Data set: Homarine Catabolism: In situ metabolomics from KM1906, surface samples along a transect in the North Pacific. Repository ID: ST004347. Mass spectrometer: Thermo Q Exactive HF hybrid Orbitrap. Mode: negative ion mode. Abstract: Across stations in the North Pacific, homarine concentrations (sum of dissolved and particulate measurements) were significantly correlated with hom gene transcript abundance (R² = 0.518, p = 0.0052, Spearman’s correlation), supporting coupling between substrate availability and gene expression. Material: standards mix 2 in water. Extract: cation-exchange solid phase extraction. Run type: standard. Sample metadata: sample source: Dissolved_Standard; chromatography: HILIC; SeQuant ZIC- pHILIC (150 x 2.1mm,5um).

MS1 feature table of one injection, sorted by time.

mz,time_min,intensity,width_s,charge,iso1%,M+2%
74.024,16.82,1.4e5,42,-,-,-
204.913,16.82,1.0e5,124,-,-,-
164.020,16.85,4.9e4,9,-,-,-
199.170,16.87,9.6e4,137,-,-,-
143.070,16.87,5.0e4,8,-,-,-
194.939,16.88,3.2e5,185,-,-,-
115.075,16.88,2.6e5,44,-,-,-
74.992,16.88,8.9e4,15,-,-,-
268.925,16.88,7.2e4,7,-,-,-
92.024,16.90,3.0e5,6,-,-,-
148.051,16.90,2.8e5,9,-,-,-
163.062,16.90,2.7e5,5,-,-,-
122.035,16.90,2.3e5,8,-,-,-
120.056,16.90,2.0e5,11,-,-,-
123.055,16.90,1.9e5,9,-,-,-
81.045,16.90,1.9e5,16,-,-,-
82.040,16.90,1.5e5,9,-,-,-
110.035,16.90,1.4e5,9,-,-,-
107.024,16.90,1.4e5,22,-,-,-
86.024,16.90,1.2e5,29,-,-,-
103.998,16.90,7.9e4,29,-,-,-
65.013,16.91,2.8e5,5,-,-,-
68.013,16.91,2.8e5,8,-,-,-
136.051,16.91,2.5e5,9,-,-,-
95.024,16.91,1.6e5,13,-,-,-
159.067,16.91,1.5e5,9,-,-,-
124.051,16.91,1.1e5,9,-,-,-
237.124,16.91,7.8e4,13,-,-,-
156.942,16.93,2.4e5,191,-,-,-
220.936,16.93,5.6e4,19,-,-,-
498.831,16.93,5.3e4,7,-,-,-
250.948,16.94,9.6e4,82,-,-,-
314.886,16.94,8.3e4,19,-,-,-
233.924,16.96,6.4e4,16,-,-,-
313.931,16.97,1.0e5,53,-,-,-
298.914,16.99,1.9e5,95,-,-,-
82.029,16.99,1.4e5,30,-,-,-
157.011,16.99,7.1e4,16,-,-,-
398.873,17.01,8.3e4,50,-,-,-
165.018,17.01,6.1e4,13,-,-,-
227.057,17.02,8.2e4,5,-,-,-
292.891,17.05,8.5e4,37,-,-,-
328.879,17.05,7.2e4,22,-,-,-
206.163,17.05,5.7e4,7,-,-,-
140.977,17.07,1.0e5,15,-,-,-
129.055,17.07,6.6e4,17,-,-,-
150.937,17.07,5.1e4,11,-,-,-
61.001,17.08,3.5e5,33,-,-,-
61.036,17.08,7.7e4,24,-,-,-
146.024,17.08,6.1e4,24,-,-,-
88.003,17.08,5.9e4,13,-,-,-
91.980,17.10,5.2e4,12,-,-,-
300.904,17.13,9.7e4,77,-,-,-
74.992,17.13,8.1e4,15,-,-,-
124.031,17.13,4.6e4,11,-,-,-
124.052,17.15,3.7e4,5,-,-,-
334.896,17.16,1.2e5,41,-,-,-
157.051,17.16,7.2e4,12,-,-,-
235.122,17.16,5.2e4,6,-,-,-
328.879,17.18,8.4e4,16,-,-,-
436.858,17.19,5.6e4,9,-,-,-
146.097,17.22,7.7e4,21,-,-,-
122.966,17.24,3.1e5,192,-,-,-
136.051,17.24,1.8e5,25,-,-,-
150.066,17.24,1.4e5,7,-,-,-
81.045,17.24,1.1e5,54,-,-,-
110.035,17.24,1.1e5,29,-,-,-
254.919,17.25,6.1e4,11,-,-,-
96.987,17.25,5.3e4,10,-,-,-
143.070,17.25,4.9e4,4,-,-,-
96.008,17.27,7.1e4,18,-,-,-
206.950,17.27,6.2e4,10,-,-,-
82.040,17.30,1.1e5,48,-,-,-
175.062,17.30,8.3e4,19,-,-,-
61.001,17.32,3.3e5,7,-,-,-
227.006,17.32,8.2e4,14,-,-,-
120.056,17.33,1.6e5,7,-,-,-
204.088,17.33,9.6e4,35,-,-,-
233.924,17.33,7.6e4,23,-,-,-
268.925,17.33,7.6e4,22,-,-,-
78.966,17.33,5.9e4,5,-,-,-
211.912,17.35,3.1e5,7,-,-,-
61.017,17.36,2.7e5,8,-,-,-
121.040,17.36,8.0e4,7,-,-,-
174.961,17.36,5.2e4,7,-,-,-
123.963,17.36,4.8e4,7,-,-,-
132.056,17.38,3.4e5,19,-,-,-
212.240,17.38,1.2e5,7,-,-,-
147.067,17.38,6.9e4,10,-,-,-
292.892,17.38,5.8e4,25,-,-,-
118.926,17.38,5.3e4,12,-,-,-
314.886,17.39,8.7e4,42,-,-,-
129.055,17.41,6.4e4,14,-,-,-
102.027,17.41,5.4e4,11,-,-,-
100.039,17.41,5.1e4,15,-,-,-
134.972,17.43,2.4e5,144,-,-,-
310.902,17.43,1.3e5,89,-,-,-
155.946,17.43,8.6e4,83,-,-,-
235.121,17.43,8.4e4,10,-,-,-
87.008,17.43,8.2e4,48,-,-,-
140.965,17.43,8.0e4,108,-,-,-
61.036,17.44,7.2e4,11,-,-,-
124.054,17.44,4.5e4,15,-,-,-
173.957,17.46,2.8e5,188,-,-,-
246.930,17.46,8.2e4,41,-,-,-
121.051,17.47,1.5e5,17,-,-,-
131.035,17.47,1.5e5,5,-,-,-
123.055,17.47,1.4e5,28,-,-,-
118.040,17.47,1.4e5,13,-,-,-
157.051,17.47,9.5e4,19,-,-,-
186.078,17.47,6.8e4,11,-,-,-
220.936,17.47,6.4e4,6,-,-,-
206.163,17.47,5.7e4,15,-,-,-
165.018,17.49,7.0e4,9,-,-,-
154.959,17.49,4.6e4,6,-,-,-
124.032,17.49,4.3e4,14,-,-,-
156.954,17.50,1.8e5,91,-,-,-
498.830,17.50,5.8e4,15,-,-,-
61.001,17.53,2.4e5,10,-,-,-
166.957,17.53,2.3e5,187,-,-,-
392.864,17.53,1.0e5,33,-,-,-
97.040,17.53,6.1e4,7,-,-,-
117.928,17.55,1.7e5,61,-,-,-
212.240,17.55,1.3e5,16,-,-,-
328.925,17.55,1.3e5,80,-,-,-
157.011,17.55,7.2e4,22,-,-,-
234.932,17.57,1.5e5,119,-,-,-
71.013,17.57,6.4e4,8,-,-,-
146.024,17.57,5.4e4,9,-,-,-
294.904,17.58,2.0e5,64,-,-,-
262.908,17.58,1.4e5,96,-,-,-
180.957,17.58,1.3e5,45,-,-,-
244.906,17.58,8.4e4,28,-,-,-
254.919,17.58,7.1e4,9,-,-,-
88.003,17.58,6.1e4,21,-,-,-
174.954,17.60,1.8e5,163,-,-,-
96.984,17.60,7.4e4,105,-,-,-
268.925,17.60,6.3e4,16,-,-,-
328.879,17.60,5.6e4,20,-,-,-
91.021,17.61,3.0e5,78,-,-,-
176.929,17.61,5.4e4,8,-,-,-
206.950,17.63,6.3e4,18,-,-,-
94.992,17.64,2.8e5,62,-,-,-
222.915,17.67,1.9e5,186,-,-,-
148.051,17.67,1.8e5,7,-,-,-
134.035,17.67,1.7e5,7,-,-,-
171.067,17.67,1.6e5,5,-,-,-
130.040,17.67,1.6e5,6,-,-,-
118.040,17.67,1.4e5,9,-,-,-
157.051,17.67,1.0e5,15,-,-,-
237.124,17.67,7.1e4,13,-,-,-
145.051,17.69,2.0e5,8,-,-,-
162.066,17.69,7.0e4,11,-,-,-
172.969,17.69,5.2e4,12,-,-,-
114.019,17.71,4.6e4,5,-,-,-
212.131,17.72,1.4e5,10,-,-,-
102.027,17.72,6.0e4,13,-,-,-
124.051,17.74,9.5e4,13,-,-,-
111.055,17.74,7.8e4,12,-,-,-
90.009,17.74,7.6e4,6,-,-,-
125.035,17.74,7.0e4,6,-,-,-
211.067,17.75,6.3e4,7,-,-,-
115.003,17.75,4.7e4,7,-,-,-
212.235,17.77,2.1e5,17,-,-,-
93.017,17.77,7.5e4,11,-,-,-
138.019,17.77,7.1e4,93,-,-,-
63.961,17.77,6.5e4,12,-,-,-
129.055,17.78,5.9e4,26,-,-,-
82.029,17.80,1.7e5,7,-,-,-
174.946,17.80,7.6e4,13,-,-,-
111.019,17.80,6.7e4,17,-,-,-
164.020,17.80,5.0e4,6,-,-,-
388.820,17.81,2.1e5,9,-,-,-
184.937,17.81,5.2e4,7,-,-,-
588.700,17.83,1.4e5,18,-,-,-
257.865,17.83,1.3e5,12,-,-,-
358.850,17.83,9.0e4,16,-,-,-
103.998,17.83,6.0e4,19,-,-,-
272.883,17.85,2.6e5,21,-,-,-
61.001,17.85,2.5e5,7,-,-,-
212.016,17.85,1.7e5,30,-,-,-
250.871,17.85,1.5e5,13,-,-,-
342.866,17.85,1.3e5,15,-,-,-
456.821,17.85,1.3e5,6,-,-,-
68.013,17.86,2.1e5,22,-,-,-
92.024,17.86,1.6e5,12,-,-,-
200.986,17.86,1.1e5,19,-,-,-
276.848,17.86,8.8e4,17,-,-,-
107.024,17.86,8.4e4,8,-,-,-
165.019,17.86,6.5e4,11,-,-,-
91.029,17.88,3.0e5,16,-,-,-
145.051,17.88,1.8e5,9,-,-,-
105.045,17.88,1.7e5,4,-,-,-
121.051,17.88,1.3e5,5,-,-,-
131.035,17.88,1.2e5,7,-,-,-
294.849,17.88,5.6e4,5,-,-,-
114.019,17.88,5.0e4,9,-,-,-
376.836,17.89,2.3e5,9,-,-,-
298.859,17.89,1.5e5,9,-,-,-
261.862,17.89,1.3e5,12,-,-,-
